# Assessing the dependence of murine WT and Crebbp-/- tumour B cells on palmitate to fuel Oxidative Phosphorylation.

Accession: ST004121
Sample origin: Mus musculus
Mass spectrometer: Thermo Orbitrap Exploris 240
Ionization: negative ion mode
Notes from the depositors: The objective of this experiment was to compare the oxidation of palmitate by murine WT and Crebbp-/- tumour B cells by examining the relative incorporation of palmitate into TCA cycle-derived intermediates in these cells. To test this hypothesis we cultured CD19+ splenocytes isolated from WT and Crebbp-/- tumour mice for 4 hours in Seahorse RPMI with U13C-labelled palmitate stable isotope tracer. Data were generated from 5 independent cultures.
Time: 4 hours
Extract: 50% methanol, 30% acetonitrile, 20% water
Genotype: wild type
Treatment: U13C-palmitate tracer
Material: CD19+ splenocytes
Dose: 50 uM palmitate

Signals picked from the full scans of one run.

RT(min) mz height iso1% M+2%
13.27 194.906 5.3e6 - -
13.27 116.929 3.7e6 - -
13.27 195.906 7.9e5 10 -
13.37 172.958 1.2e6 - -
13.39 96.970 9.5e5 - -
13.48 163.062 8.7e5 - -
13.50 194.906 4.1e6 - -
13.60 194.906 2.0e6 - -
13.60 163.062 8.5e5 - -
13.86 163.062 8.8e5 - -
13.86 96.970 8.4e5 - -
13.87 194.906 5.5e6 - -
13.87 195.906 8.9e5 - -
13.90 172.958 1.0e6 - -
14.13 194.906 4.1e6 - -
14.15 96.970 7.9e5 - -
14.16 166.054 1.7e6 - -
14.16 172.958 9.5e5 - -
14.41 94.981 2.1e6 - -
14.52 194.906 2.7e6 - -
14.57 94.981 2.2e6 - -
14.67 163.062 8.0e5 - -
14.69 94.981 2.1e6 - -
14.78 94.981 2.1e6 - -
14.87 194.906 3.5e6 - -
14.87 228.932 2.0e6 - -
14.90 100.986 1.9e6 - -
14.96 122.968 4.0e6 - -
14.96 144.975 1.2e6 - -
14.97 228.932 8.8e6 - -
14.97 188.939 3.8e6 - -
14.97 140.978 1.8e6 - -
14.97 80.965 8.5e5 - -
15.02 80.012 1.9e6 - -
15.03 206.950 6.1e6 - -
15.05 144.975 4.4e6 - -
15.07 96.988 1.7e6 - -
15.10 162.960 6.0e7 - -
15.10 188.939 2.7e7 - -
15.10 206.950 9.6e6 - -
15.11 696.779 8.6e5 - -
15.13 228.929 2.4e6 - -
15.13 771.743 2.3e6 - -
15.13 334.891 1.5e6 - -
15.13 441.864 1.5e6 - -
15.13 480.853 1.2e6 - -
15.13 590.815 1.1e6 - -
15.14 122.968 3.5e7 1 1
15.14 665.779 5.2e6 14 -
15.14 559.814 5.1e6 11 -
15.14 314.900 3.8e6 6 -
15.14 484.850 3.6e6 6 4
15.14 579.811 3.5e6 14 -
15.14 202.953 3.4e6 - -
15.14 453.850 2.5e6 - -
15.14 601.806 1.5e6 13 -
15.14 652.789 1.4e6 - -
15.14 145.984 1.2e6 - -
15.14 204.971 1.2e6 - -
15.14 270.942 1.1e6 - -
15.14 707.770 1.0e6 - -
15.14 789.404 9.3e5 - -
15.14 228.924 9.0e5 - -
15.14 176.976 8.9e5 - -
15.14 643.797 8.2e5 23 -
15.14 754.082 7.9e5 - -
15.14 686.276 7.6e5 - -
15.16 188.939 3.6e7 2 -
15.16 100.986 2.4e7 - -
15.16 184.968 1.6e7 3 2
15.16 140.978 1.6e7 1 -
15.16 166.957 1.4e7 3 1
15.16 206.950 1.3e7 3 2
15.16 824.725 1.2e7 10 5
15.16 202.079 6.6e6 17 -
15.16 144.975 5.7e6 3 -
15.16 80.012 3.4e6 - -
15.16 96.988 2.3e6 - -
15.16 272.922 2.1e6 - -
15.16 378.886 1.3e6 - -
15.16 666.281 1.0e6 71 -
15.16 749.761 9.2e5 16 -
15.16 758.753 8.3e5 - -
15.16 621.815 7.5e5 - -
15.17 228.932 1.1e8 2 2
15.17 400.868 8.5e7 5 2
15.17 162.960 7.8e7 1 1
15.17 334.896 7.3e7 4 2
15.17 294.904 5.6e7 3 2
15.17 347.886 3.2e7 5 -
15.17 367.882 2.9e7 5 -
15.17 440.860 2.9e7 - -
15.17 268.924 2.7e7 2 2
15.17 612.796 2.2e7 8 -
15.17 312.914 2.0e7 4 3
15.17 506.832 2.0e7 6 3
15.17 546.825 9.7e6 6 3
15.17 718.761 6.1e6 10 -
15.17 632.793 3.7e6 11 -
15.17 401.369 3.2e6 6 -
